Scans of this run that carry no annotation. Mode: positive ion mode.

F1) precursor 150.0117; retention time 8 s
BEGIN PEAKS
105.0285/100.0
131.9954/14.1
150.0132/20.7
END PEAKS

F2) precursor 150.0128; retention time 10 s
BEGIN PEAKS
105.0281/100.0
132.0009/62.2
END PEAKS

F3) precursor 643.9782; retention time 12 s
BEGIN PEAKS
149.0461/39.1
160.9845/48.4
287.9512/34.4
332.1347/50.0
405.0184/32.8
406.8914/50.0
420.8955/35.9
431.9860/45.3
448.8115/42.2
468.9611/45.3
472.7821/53.1
483.9370/32.8
489.0113/43.7
493.3954/34.4
495.1877/45.3
507.9866/37.5
513.2974/40.6
523.3463/39.1
547.3309/39.1
547.4607/25.0
554.4370/48.4
569.1546/40.6
577.9759/32.8
581.8144/26.6
592.8583/32.8
595.0475/29.7
602.0284/45.3
622.0287/100.0
622.0801/31.2
623.0260/35.9
641.0124/35.9
641.4991/60.9
END PEAKS

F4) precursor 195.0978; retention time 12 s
BEGIN PEAKS
85.0971/5.6
107.9588/6.8
108.9589/31.6
109.9546/87.3
110.0048/5.6
123.9541/6.8
130.9957/5.3
136.9277/7.4
150.9683/6.5
151.9401/5.6
152.9475/12.7
153.9470/99.7
154.9437/15.2
155.0506/5.3
167.0243/8.4
169.9611/8.1
170.9582/41.8
171.9568/100.0
171.9976/7.4
172.9557/5.9
173.9546/5.9
174.0526/8.1
175.9622/9.0
195.0982/13.3
END PEAKS

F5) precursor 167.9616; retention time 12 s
BEGIN PEAKS
84.9546/100.0
99.0263/2.1
102.9656/12.1
105.9588/13.1
120.9770/2.0
125.9821/29.4
127.0185/4.0
128.0133/5.7
143.9945/37.5
144.9966/5.1
145.0316/10.8
147.0470/2.1
149.9485/15.2
162.0029/22.1
163.0429/7.9
167.9608/13.0
END PEAKS

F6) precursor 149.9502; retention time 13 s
BEGIN PEAKS
82.0073/3.9
105.9588/89.4
107.9549/12.3
110.0030/20.0
123.9701/2.7
128.0157/100.0
129.0160/4.4
146.0271/58.2
149.9487/5.6
END PEAKS

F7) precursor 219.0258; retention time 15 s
BEGIN PEAKS
84.0790/4.6
102.0503/5.0
104.1030/7.1
112.0361/6.6
118.0810/5.2
126.0532/5.4
128.0280/10.5
128.9944/5.4
129.1091/6.1
130.0828/4.5
140.0161/6.1
146.0410/4.3
149.0042/7.5
149.0304/5.5
150.9766/7.0
156.0559/5.5
157.0374/5.7
159.0480/5.2
160.1280/5.0
161.0150/4.3
171.9899/4.1
176.0128/5.5
177.0054/16.2
177.0681/4.5
183.0151/5.9
183.0373/5.2
184.0988/7.7
190.0587/8.8
191.0377/8.9
192.9970/5.9
193.0548/5.2
195.0166/12.0
201.0861/4.3
202.0879/4.5
203.0387/4.6
219.0260/100.0
END PEAKS

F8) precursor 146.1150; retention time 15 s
BEGIN PEAKS
82.0580/2.7
84.0388/10.9
84.0748/10.9
87.0393/56.8
88.0428/3.2
97.0248/3.8
99.0476/3.3
100.0351/4.2
100.0703/3.9
102.0530/5.2
103.0307/4.7
105.0014/2.8
113.0304/3.6
116.9985/3.3
118.0275/4.2
119.0477/3.9
120.0389/6.6
128.0806/2.2
130.0454/26.5
130.0825/8.6
131.0482/2.8
134.0336/4.1
137.0333/4.6
146.1147/100.0
END PEAKS

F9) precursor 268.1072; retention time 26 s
BEGIN PEAKS
107.0676/4.8
117.0633/5.6
123.0545/7.8
125.0174/6.1
129.0601/4.3
136.0585/100.0
137.0444/5.6
137.0655/5.8
138.0412/6.3
139.0462/4.5
152.0643/7.1
153.9731/5.1
159.0675/9.3
175.0457/5.6
178.9970/6.1
192.0439/5.1
199.0822/7.6
208.9202/4.3
215.0204/7.6
219.0351/9.1
223.1071/6.1
224.0577/5.1
225.1225/4.8
228.9705/4.0
229.0750/4.8
236.0571/4.3
246.0360/4.0
247.0983/6.1
250.0615/5.1
251.0642/10.9
252.9900/6.3
253.1172/4.0
266.1777/6.1
268.1105/45.5
END PEAKS

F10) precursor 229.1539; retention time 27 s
BEGIN PEAKS
83.0033/0.9
124.0743/0.8
135.0276/1.1
142.0847/2.5
143.0873/0.9
149.0533/5.3
151.0370/1.0
153.0872/0.8
157.0670/0.8
166.0474/2.7
167.0740/0.7
169.0117/0.7
170.0834/1.2
171.0512/0.9
174.0754/0.7
178.0477/1.0
178.0695/0.7
178.9839/0.6
181.9104/1.0
183.9974/0.7
184.0599/7.3
185.0644/2.1
189.0417/1.0
192.0960/0.6
194.0511/1.0
197.0225/0.9
199.9557/0.8
201.0185/0.7
202.0963/0.7
206.0342/1.1
210.0819/2.3
211.0778/1.2
211.1085/0.9
212.1207/1.7
215.0441/1.0
229.1543/100.0
END PEAKS

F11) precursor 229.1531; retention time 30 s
BEGIN PEAKS
85.0209/1.3
85.0364/1.2
89.0290/1.6
99.0369/1.7
100.0430/1.2
105.0299/1.2
126.0487/2.1
126.0889/1.0
132.9770/1.2
140.0598/1.3
142.0837/4.0
144.9540/1.1
148.9978/1.6
149.0553/1.8
157.0471/1.1
157.9980/1.4
161.9566/1.6
166.0262/1.1
166.0469/2.5
167.0718/3.4
168.0680/2.0
174.9882/2.1
177.0675/1.0
180.0589/1.2
184.0590/12.9
186.0763/1.0
188.0380/1.8
189.0396/2.5
196.1244/1.1
197.0396/1.2
205.0368/1.7
207.1519/2.0
208.0519/1.2
212.0590/1.1
212.0939/1.2
229.1542/100.0
END PEAKS

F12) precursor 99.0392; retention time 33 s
BEGIN PEAKS
81.0292/4.0
96.0052/4.9
99.0392/100.0
END PEAKS

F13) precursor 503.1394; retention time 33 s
BEGIN PEAKS
85.0224/7.6
88.0380/4.6
125.0203/5.6
143.0923/6.9
160.1351/4.4
173.0069/6.9
199.1075/6.2
223.0536/5.6
227.9557/6.0
234.0766/4.6
246.0749/4.6
270.9791/5.1
283.0084/4.6
289.0583/5.1
299.0406/5.1
303.0920/7.6
307.0891/6.7
310.0222/6.0
314.9834/4.9
320.1224/5.1
323.0710/5.3
327.9773/4.9
337.1065/18.5
341.0816/25.9
342.0897/5.8
353.0807/5.1
355.0309/6.7
361.0256/4.6
374.0439/8.6
387.0694/9.5
399.0923/8.3
404.0439/4.6
415.0926/8.6
430.9594/4.9
500.6884/7.2
503.1363/100.0
END PEAKS

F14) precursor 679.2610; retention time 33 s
BEGIN PEAKS
116.1051/5.2
178.9847/6.0
230.1568/5.2
242.0953/4.4
334.0746/6.8
337.1065/41.0
338.1051/6.3
346.9847/7.0
359.9824/9.4
360.9368/7.3
365.1387/100.0
366.1416/28.5
366.3697/5.0
367.1438/9.7
371.0926/6.0
375.1201/7.6
397.9939/4.7
435.1299/4.7
448.9834/9.9
471.0791/5.7
476.5756/6.3
478.9816/5.2
481.0290/5.2
500.0193/7.0
503.1491/5.7
509.1109/6.3
517.9496/4.7
525.0968/5.5
529.0697/4.4
543.1063/5.2
549.0938/5.5
551.5546/5.5
583.0045/4.7
590.1174/6.0
648.1812/5.5
651.8975/8.6
END PEAKS

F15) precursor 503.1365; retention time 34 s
BEGIN PEAKS
173.0029/5.0
177.0133/5.3
186.0744/8.2
189.0723/5.3
213.0625/6.9
239.9658/6.1
240.0457/6.9
244.9892/6.1
252.0047/6.6
270.0676/6.3
271.0440/8.5
272.0544/6.1
273.0619/5.0
275.0950/5.3
276.9853/8.7
284.1052/5.3
289.0796/8.7
293.0318/6.1
294.0398/5.0
305.0812/6.6
318.0257/5.3
325.0959/13.8
332.9713/6.6
333.1311/5.6
337.1103/5.8
340.0775/7.9
341.0846/38.6
342.0894/12.2
345.0111/7.4
357.1189/5.0
384.2446/5.8
386.0612/11.1
404.1715/5.3
458.0709/8.5
459.8589/5.8
503.1403/100.0
END PEAKS

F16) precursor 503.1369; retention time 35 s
BEGIN PEAKS
149.0549/4.8
158.0783/5.6
173.0150/6.3
188.0965/6.3
193.0114/5.1
203.0544/4.8
211.0756/6.3
213.1476/8.4
233.0074/5.1
252.0525/5.1
261.1095/5.1
270.1463/5.6
271.0495/6.6
285.0075/4.8
307.0489/7.8
308.0410/5.1
312.0596/4.8
314.0286/5.1
329.0837/6.6
335.0493/4.8
337.1078/7.3
338.1234/7.6
340.0796/17.5
341.0887/34.4
342.0497/6.1
349.0691/10.6
359.0797/7.6
387.0334/7.6
388.0928/5.8
389.0534/6.3
403.1462/5.8
419.0370/5.1
448.0145/6.6
482.9714/5.3
489.0894/5.1
503.1374/100.0
END PEAKS

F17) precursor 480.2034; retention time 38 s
BEGIN PEAKS
104.0620/3.9
119.0470/4.4
120.0768/19.4
121.0794/4.5
147.0496/4.4
157.0523/3.8
166.0856/100.0
167.0736/5.5
167.0907/13.5
191.0647/4.4
196.9816/3.5
199.0536/4.2
218.0434/4.2
239.0855/2.9
241.0880/3.0
245.0591/4.4
256.2317/3.8
258.0052/2.9
261.1462/3.8
262.8928/3.0
274.9845/4.1
283.0926/4.2
292.0243/3.5
294.0632/3.8
295.0619/2.9
313.2066/3.8
315.0642/3.9
316.1056/4.4
316.8756/3.2
325.0731/4.1
334.9620/3.5
337.1145/10.8
360.0685/3.0
367.9646/3.0
387.9838/4.1
395.0760/4.1
END PEAKS

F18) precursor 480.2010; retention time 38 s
BEGIN PEAKS
120.0763/26.5
121.0802/3.4
142.0896/2.5
149.0562/6.1
157.0536/2.5
165.9579/3.1
166.0480/3.8
166.0844/100.0
167.0856/9.6
193.0465/3.5
197.0312/2.9
200.0423/3.5
224.0619/2.6
233.0761/3.4
244.0426/2.9
261.1125/4.0
265.0637/2.5
266.0599/2.6
283.0590/3.3
285.1019/3.3
292.0450/3.0
295.0761/3.4
299.0475/4.1
299.1384/4.2
304.9608/3.8
310.7263/4.2
316.0606/3.5
337.1105/16.8
343.0901/2.6
365.0598/3.1
367.0559/3.7
369.0125/3.5
389.0329/4.0
391.9005/2.9
432.0525/5.0
447.9670/4.0
END PEAKS

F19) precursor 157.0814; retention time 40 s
BEGIN PEAKS
83.0083/8.9
106.9880/9.2
109.0171/4.7
111.0515/6.2
111.0727/6.5
115.0700/13.3
126.9597/5.0
129.0498/8.9
133.0586/11.5
141.0891/10.7
146.9592/7.7
147.0278/11.5
157.0838/100.0
END PEAKS

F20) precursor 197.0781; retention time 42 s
BEGIN PEAKS
124.0355/16.1
132.0242/10.1
153.0546/7.6
154.9488/9.5
156.1008/7.6
156.9578/8.2
165.0501/12.7
166.0199/9.5
172.9396/6.0
172.9733/7.6
178.0798/5.7
179.0693/8.2
181.1207/6.3
197.0785/100.0
END PEAKS

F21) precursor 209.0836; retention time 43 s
BEGIN PEAKS
86.0910/4.0
93.0620/5.0
105.0284/8.5
118.9236/5.4
123.0383/3.1
129.0540/5.0
130.9977/3.8
132.0932/3.1
133.1000/3.1
146.0526/8.1
147.0432/5.9
148.1141/2.8
149.0304/5.0
149.0571/36.1
149.0930/5.9
151.1100/4.0
153.0541/2.9
162.0975/4.3
168.0603/2.8
171.0263/4.3
181.0809/9.0
185.1031/3.6
190.0848/2.8
191.0436/5.2
191.0789/100.0
192.0775/8.1
200.0350/4.0
200.1270/6.2
END PEAKS

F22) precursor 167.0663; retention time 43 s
BEGIN PEAKS
84.9541/2.9
98.0429/2.4
103.0495/3.4
105.0311/7.1
120.0779/100.0
120.9739/2.9
121.0768/4.3
121.0984/4.2
122.0406/4.0
125.0533/3.4
125.9820/5.6
131.0466/3.1
134.9415/4.2
134.9998/2.7
143.0474/2.5
143.9939/8.3
146.0464/3.8
149.0220/4.6
149.0555/3.5
151.0332/5.8
END PEAKS

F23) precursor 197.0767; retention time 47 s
BEGIN PEAKS
95.0721/7.9
118.9336/5.7
124.0363/9.2
125.0952/6.6
136.0745/5.7
140.0537/7.3
150.0512/5.7
153.0601/6.3
154.0812/7.3
154.9424/7.9
157.9997/10.4
158.9741/10.4
165.0575/7.9
180.0471/6.6
190.9884/8.5
197.0769/100.0
END PEAKS

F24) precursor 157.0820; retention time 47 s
BEGIN PEAKS
87.0418/8.1
97.0580/7.1
99.0401/15.2
106.9903/4.6
111.0786/4.6
113.0589/5.8
123.0404/6.1
128.9480/5.3
139.0339/5.6
139.0686/6.1
140.0130/4.6
141.9523/5.3
145.0576/7.4
147.0616/7.4
157.0816/100.0
END PEAKS

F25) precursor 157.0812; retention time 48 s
BEGIN PEAKS
83.0745/2.0
86.0127/3.3
99.0426/10.6
111.0811/2.9
115.0368/2.9
115.9575/1.9
117.9373/2.5
124.9979/3.4
129.0912/2.4
133.9352/2.3
134.0213/3.7
134.0376/3.9
139.0401/2.5
139.0722/5.2
141.0878/1.9
142.9616/2.0
145.0237/2.3
146.0658/3.5
147.0480/2.0
157.0807/100.0
END PEAKS

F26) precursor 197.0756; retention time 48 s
BEGIN PEAKS
95.0528/6.5
105.0304/3.9
109.0450/7.0
111.9638/3.9
116.0657/7.0
124.0370/6.8
126.9457/4.4
133.0256/7.0
136.0769/5.3
136.9286/5.6
137.0566/5.3
144.9583/4.8
153.0634/3.9
154.0916/8.5
154.9387/7.0
161.0614/4.1
164.0431/7.7
179.0683/10.7
181.0455/5.8
197.0785/100.0
END PEAKS

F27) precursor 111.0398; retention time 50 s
BEGIN PEAKS
86.9950/7.8
97.0012/6.0
108.0232/11.2
111.0405/100.0
END PEAKS

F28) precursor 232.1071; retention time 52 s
BEGIN PEAKS
89.0173/44.3
94.0574/18.6
95.0534/19.6
115.9905/27.8
120.9555/16.5
132.0184/16.5
135.0578/25.8
151.0079/18.6
151.1066/27.8
155.0733/32.0
157.0822/19.6
158.0171/32.0
160.9909/42.3
165.9951/19.6
171.0905/27.8
175.0566/27.8
176.1048/27.8
179.0697/17.5
179.1012/21.7
188.1155/100.0
197.0178/39.2
202.1284/18.6
203.0168/25.8
204.0160/32.0
213.0002/30.9
215.0913/18.6
216.0246/21.7
219.0840/16.5
232.1100/42.3
END PEAKS

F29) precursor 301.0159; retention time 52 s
BEGIN PEAKS
127.0343/5.0
127.0737/3.5
129.0517/4.4
143.0298/3.0
151.0805/3.5
157.0824/18.7
166.0437/3.0
168.0257/5.4
168.0524/4.5
169.0471/4.4
172.9904/3.0
181.0483/3.5
185.0800/10.4
186.0916/12.4
198.9692/4.7
200.1333/3.0
204.0295/3.0
206.0264/4.9
209.0992/3.4
212.0958/3.4
219.1347/3.5
220.0475/5.7
221.0572/100.0
222.0603/12.8
223.0539/20.0
223.0881/6.6
228.0071/3.9
231.0618/3.2
232.0637/5.0
235.0424/5.0
237.0923/5.7
243.0512/3.9
243.0742/3.9
255.1258/3.0
258.9683/3.0
299.1493/4.2
END PEAKS

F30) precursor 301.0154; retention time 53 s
BEGIN PEAKS
129.0473/2.5
157.0806/17.4
158.0864/2.2
163.0723/2.5
165.0956/2.3
165.1264/2.4
169.0361/2.2
177.1080/4.1
183.0357/2.2
183.0589/2.1
185.0798/6.1
186.0890/10.0
187.0876/6.6
189.0894/2.5
202.0993/2.2
204.0296/5.6
205.0636/3.6
206.0428/2.2
208.0729/2.5
211.0295/2.6
221.0575/100.0
222.0639/8.7
223.0549/20.6
224.0522/3.1
225.0512/3.2
230.0667/2.7
253.1695/2.5
257.9469/2.3
259.0328/2.3
261.0324/2.2
265.1150/2.2
267.0661/3.0
282.9890/2.1
291.0620/3.1
299.1195/5.9
299.1882/3.1
END PEAKS

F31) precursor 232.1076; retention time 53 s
BEGIN PEAKS
97.9638/23.0
108.0740/25.7
111.0381/51.4
114.0387/28.4
155.0680/28.4
161.1058/32.4
163.0713/31.1
166.9748/25.7
175.9772/59.5
187.1425/32.4
188.1172/100.0
188.9916/31.1
189.1134/25.7
191.0540/50.0
191.9392/32.4
211.0279/40.5
214.1474/31.1
215.0863/25.7
217.1419/44.6
218.0706/37.8
END PEAKS

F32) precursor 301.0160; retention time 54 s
BEGIN PEAKS
97.0583/3.0
105.0284/2.7
108.0677/2.7
116.9635/2.8
145.0137/3.0
147.0794/3.6
157.0803/18.9
159.0459/4.6
163.0729/2.7
167.0676/6.0
170.0817/3.1
175.0727/3.1
179.0746/3.2
181.0853/4.3
185.0839/10.2
186.0886/18.7
187.0208/3.2
187.0960/4.3
188.1014/3.2
191.0556/3.0
196.0637/3.0
196.1343/3.4
204.0297/3.8
219.0493/4.7
221.0591/100.0
222.0352/2.6
222.0594/19.6
223.0539/31.4
236.1375/3.7
254.1590/2.6
268.1565/2.8
270.0476/3.3
283.2044/3.3
284.1207/3.2
299.0884/3.9
299.1480/4.3
END PEAKS

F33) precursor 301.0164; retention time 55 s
BEGIN PEAKS
103.0321/2.5
105.0251/2.7
121.0614/2.1
127.0355/2.3
157.0794/4.4
162.0757/2.6
167.0221/2.1
169.0134/2.2
169.0830/2.5
170.0716/2.9
175.0300/2.9
180.0712/2.2
183.0771/2.2
184.1294/2.1
185.0817/9.0
186.0886/28.6
191.0255/3.5
205.0905/2.2
209.0582/2.5
219.0470/5.3
220.0505/2.4
221.0582/100.0
222.0575/22.0
223.0503/18.1
230.9695/3.1
239.0897/2.6
247.0936/2.8
267.1709/4.1
269.0205/2.4
284.1355/3.1
286.9994/2.8
299.1259/4.0
301.0147/24.7
END PEAKS

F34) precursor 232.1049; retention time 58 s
BEGIN PEAKS
85.0599/11.9
94.0604/26.2
95.0653/20.6
97.0604/17.5
105.0323/15.0
116.1092/16.9
126.0858/14.4
141.0658/11.9
144.9453/14.4
148.9836/15.0
154.0695/19.4
168.0723/18.1
170.0285/12.5
185.0317/12.5
188.1132/15.0
191.9775/11.2
215.0852/11.2
218.0291/12.5
232.1051/100.0
END PEAKS

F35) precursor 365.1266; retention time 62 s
BEGIN PEAKS
157.0780/16.4
175.0307/16.4
187.0054/18.0
207.0644/28.7
219.0827/13.1
224.0593/21.3
233.0812/100.0
235.0915/23.8
240.9992/27.9
243.1053/36.9
267.0681/16.4
270.1270/29.5
279.1293/21.3
280.9592/22.1
289.0222/31.1
290.0356/19.7
303.1050/18.0
317.1102/13.1
321.0713/18.8
321.1497/16.4
334.1640/21.3
346.1558/19.7
348.1152/16.4
363.1244/21.3
END PEAKS

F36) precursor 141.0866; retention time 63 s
BEGIN PEAKS
97.0596/100.0
99.0749/7.0
113.0914/16.5
120.0184/6.1
123.0687/4.7
141.0872/39.4
END PEAKS

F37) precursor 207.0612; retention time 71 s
BEGIN PEAKS
105.0305/4.8
135.1001/4.0
140.0030/4.4
140.9373/5.9
142.0466/3.6
146.0419/4.0
146.0891/4.4
156.0107/4.6
160.9736/4.4
162.0974/4.6
162.9664/5.5
183.0259/5.9
189.1176/4.4
194.0310/3.0
194.0864/6.3
198.0157/3.0
200.0720/4.2
202.9745/6.8
204.0515/10.8
207.0607/100.0
END PEAKS

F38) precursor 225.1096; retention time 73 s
BEGIN PEAKS
172.0701/12.9
177.0368/14.9
177.9758/8.5
181.0852/7.1
182.9547/9.2
190.9632/6.1
195.0377/6.8
196.9558/7.8
203.0273/5.4
206.0759/12.5
208.0967/8.1
212.9752/8.8
213.9820/8.5
225.1066/100.0
END PEAKS

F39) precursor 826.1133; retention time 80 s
BEGIN PEAKS
107.0409/4.8
157.0803/4.6
188.0701/24.1
189.0666/5.1
205.0881/9.1
206.0980/5.1
209.0259/9.1
272.0344/18.3
283.1384/5.1
289.0632/5.3
314.8855/7.9
361.0601/6.1
393.9611/9.1
400.8127/6.6
422.4796/7.4
438.4944/7.4
473.8644/5.1
499.1717/7.9
499.8455/5.1
530.8979/7.1
537.4460/8.4
541.8564/5.1
558.0231/6.6
562.5540/5.1
608.0388/5.8
622.0273/100.0
622.9750/5.8
623.0394/17.3
644.0031/5.1
646.4515/5.3
664.9858/5.8
678.9487/5.1
709.1320/6.6
715.4541/6.6
744.9811/5.8
780.8697/5.6
END PEAKS

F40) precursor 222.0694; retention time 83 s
BEGIN PEAKS
105.0290/26.7
134.0904/16.7
165.0464/18.3
171.0441/16.7
177.0420/17.5
185.0755/39.2
186.0900/100.0
187.2428/17.5
189.0511/18.3
204.0588/24.2
206.0426/15.0
209.0337/19.2
210.9702/40.8
215.0528/20.8
220.0610/16.7
END PEAKS

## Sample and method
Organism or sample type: Homo sapiens
Mass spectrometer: maXis
Clinical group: healthy
Material: skin
Study: DrugMetabolism
Repository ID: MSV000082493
